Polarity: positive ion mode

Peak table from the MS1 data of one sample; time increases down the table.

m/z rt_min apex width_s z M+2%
505.452 16.82 2.0e1 7 - -
538.534 16.83 6.1e1 7 - -
647.618 16.83 5.0e1 7 - -
649.642 16.83 4.7e1 5 - -
642.583 16.83 4.4e1 5 - -
689.663 16.83 4.3e1 7 - -
612.552 16.83 4.0e1 5 - -
399.312 16.83 3.4e1 8 - -
537.182 16.83 2.6e1 3 - -
585.523 16.83 2.5e1 10 - -
545.475 16.83 2.5e1 14 - -
498.508 16.83 2.4e1 4 - -
717.583 16.83 1.7e1 5 - -
327.249 16.83 1.4e1 5 - -
771.715 16.83 1.2e1 5 - -
396.340 16.83 1.0e1 5 - -
536.522 16.84 4.7e1 5 - -
406.338 16.84 4.1e1 4 - -
553.544 16.84 3.9e1 9 - -
629.580 16.84 3.8e1 3 - -
355.285 16.84 2.4e1 4 - -
764.725 16.84 1.8e1 5 - -
591.556 16.84 5.7e1 4 - -
623.629 16.84 4.0e1 6 - -
669.618 16.84 3.8e1 4 - -
357.267 16.84 3.7e1 5 - -
569.472 16.84 1.8e1 5 - -
250.178 16.84 1.6e1 4 - -
500.524 16.84 1.5e1 5 - -
331.212 16.84 1.2e1 5 - -
676.674 16.85 5.2e1 5 - -
414.277 16.85 4.4e1 2 - -
565.542 16.85 4.3e1 10 - -
651.663 16.85 3.8e1 6 - -
696.633 16.85 3.7e1 5 - -
744.707 16.85 3.2e1 4 - -
537.172 16.85 2.4e1 4 - -
639.646 16.86 3.5e1 5 - -
549.527 16.86 3.5e1 5 - -
313.238 16.86 3.3e1 8 - -
570.601 16.86 3.0e1 4 - -
664.656 16.87 5.9e1 4 - -
661.632 16.87 5.4e1 8 - -
619.598 16.87 5.0e1 11 - -
526.527 16.87 5.0e1 9 - -
704.702 16.87 4.7e1 12 - -
589.544 16.87 4.4e1 9 - -
673.645 16.87 3.5e1 4 - -
102.095 16.87 1.7e1 5 - -
635.629 16.88 5.6e1 8 - -
534.499 16.88 4.9e1 14 - -
575.532 16.88 4.8e1 7 - -
628.590 16.88 4.7e1 3 - -
563.535 16.88 3.8e1 8 - -
571.485 16.88 3.2e1 8 - -
653.684 16.88 3.2e1 6 - -
691.695 16.88 3.0e1 4 - -
102.092 16.88 2.8e1 6 - -
559.498 16.88 2.8e1 10 - -
732.690 16.88 2.6e1 4 - -
514.537 16.88 2.0e1 8 - -
516.457 16.88 1.7e1 5 - -
588.548 16.89 5.1e1 9 - -
643.580 16.89 3.8e1 14 - -
520.482 16.89 3.4e1 10 - -
512.514 16.89 3.4e1 4 - -
617.576 16.90 5.5e1 16 - -
631.592 16.90 5.4e1 11 - -
661.646 16.90 4.6e1 4 - -
217.104 16.90 3.4e1 8 - -
512.521 16.90 3.3e1 5 - -
528.422 16.90 1.9e1 4 - -
449.371 16.90 1.4e1 6 - -
610.614 16.90 5.8e1 4 - -
658.627 16.90 4.3e1 7 - -
393.306 16.90 4.1e1 9 - -
657.592 16.90 3.9e1 4 - -
508.485 16.90 3.5e1 10 - -
654.592 16.90 3.5e1 4 - -
535.496 16.90 3.3e1 4 - -
146.985 16.90 3.0e1 7 - -
752.728 16.90 2.1e1 4 - -
754.707 16.90 2.0e1 4 - -
551.520 16.91 4.9e1 9 - -
561.521 16.91 4.0e1 3 - -
401.290 16.91 3.7e1 4 - -
537.506 16.91 3.6e1 6 - -
541.547 16.91 3.1e1 3 - -
774.745 16.91 1.6e1 7 - -
627.674 16.91 1.0e1 7 - -
562.533 16.92 5.8e1 8 - -
695.637 16.92 3.1e1 6 - -
491.439 16.92 2.0e1 6 - -
479.431 16.92 1.6e1 6 - -
530.461 16.92 1.5e1 5 - -
124.084 16.92 1.3e1 5 - -
391.295 16.93 6.0e1 6 - -
644.615 16.93 5.8e1 3 - -
601.534 16.93 4.0e1 4 - -
443.334 16.93 2.8e1 3 - -
631.586 16.94 4.9e1 7 - -
549.508 16.94 3.7e1 3 - -
706.708 16.94 3.6e1 5 - -
708.517 16.94 2.9e1 4 - -
542.553 16.94 2.3e1 7 - -
517.427 16.94 2.3e1 5 - -
735.757 16.94 1.9e1 4 - -
591.566 16.95 5.1e1 6 - -
575.538 16.95 3.9e1 3 - -
674.642 16.95 5.8e1 6 - -
182.194 16.95 4.8e1 8 - -
716.709 16.95 3.0e1 6 - -
770.724 16.95 2.2e1 4 - -
610.630 16.96 5.2e1 5 - -
563.527 16.96 4.7e1 5 - -
526.532 16.96 4.5e1 7 - -
585.530 16.96 4.2e1 4 - -
528.559 16.96 2.1e1 3 - -
489.330 16.96 1.5e1 4 - -
649.491 16.96 1.2e1 5 - -
650.644 16.97 5.9e1 3 - -
659.621 16.97 4.5e1 10 - -
560.518 16.97 4.3e1 8 - -
687.646 16.97 3.2e1 4 - -
736.665 16.97 1.9e1 4 - -
553.552 16.98 4.4e1 5 - -
217.109 16.98 2.7e1 4 - -
730.719 16.99 2.7e1 4 - -
478.437 17.00 1.8e1 6 - -
709.492 17.00 1.7e1 5 - -
562.539 17.01 5.4e1 6 - -
579.570 17.01 4.3e1 4 - -
273.167 17.01 2.3e1 5 - -
124.087 17.01 1.3e1 6 - -
360.331 17.02 5.5e1 3 - -
587.527 17.02 4.7e1 15 - -
533.476 17.02 3.4e1 2 - -
679.693 17.02 3.3e1 4 - -
429.316 17.02 2.8e1 3 - -
391.287 17.03 5.7e1 5 - -
642.596 17.03 5.2e1 12 - -
668.626 17.03 4.3e1 4 - -
546.491 17.03 4.3e1 5 - -
584.620 17.03 3.6e1 3 - -
445.315 17.03 3.6e1 5 - -
102.128 17.03 3.6e1 9 - -
619.452 17.03 3.4e1 3 - -
355.286 17.03 2.6e1 4 - -
680.692 17.04 5.7e1 4 - -
598.532 17.04 4.5e1 4 - -
626.562 17.04 4.2e1 4 - -
508.479 17.04 4.2e1 9 - -
512.514 17.04 4.1e1 5 - -
611.525 17.04 3.7e1 3 - -
570.586 17.04 3.4e1 6 - -
745.610 17.04 2.2e1 4 - -
527.549 17.04 1.9e1 8 - -
526.419 17.04 1.7e1 4 - -
661.651 17.05 5.8e1 3 - -
687.660 17.05 5.1e1 3 - -
563.530 17.05 5.1e1 3 - -
673.628 17.05 4.9e1 4 - -
561.507 17.05 4.6e1 13 - -
532.474 17.05 4.1e1 5 - -
509.489 17.05 3.3e1 9 - -
492.448 17.05 2.6e1 4 - -
415.304 17.05 2.1e1 4 - -
392.302 17.05 2.1e1 3 - -
517.461 17.05 1.8e1 4 - -
136.021 17.05 1.5e1 8 - -
665.664 17.06 4.9e1 5 - -
573.510 17.06 4.5e1 4 - -
718.711 17.06 4.2e1 6 - -
146.981 17.06 3.7e1 11 - -
399.305 17.06 3.5e1 6 - -
663.460 17.06 2.5e1 2 - -
514.529 17.06 2.1e1 8 - -
111.020 17.06 1.6e1 9 - -
536.515 17.06 6.0e1 15 - -
102.129 17.06 4.4e1 22 - -
357.269 17.06 4.2e1 4 - -
570.469 17.06 3.1e1 5 - -
414.271 17.06 2.5e1 2 - -
595.590 17.07 6.1e1 6 - -
686.650 17.07 5.6e1 10 - -
671.624 17.07 5.1e1 9 - -
534.497 17.07 5.1e1 4 - -
651.661 17.07 5.0e1 7 - -
656.608 17.07 4.8e1 3 - -
498.503 17.07 3.6e1 18 - -
714.681 17.07 3.6e1 7 - -
494.473 17.07 3.0e1 9 - -
528.434 17.07 2.5e1 5 - -
661.631 17.08 5.8e1 10 - -
657.609 17.08 5.8e1 8 - -
524.513 17.08 5.7e1 5 - -
560.516 17.08 5.3e1 6 - -
567.570 17.08 5.3e1 5 - -
628.580 17.08 5.0e1 4 - -
673.638 17.08 4.8e1 12 - -
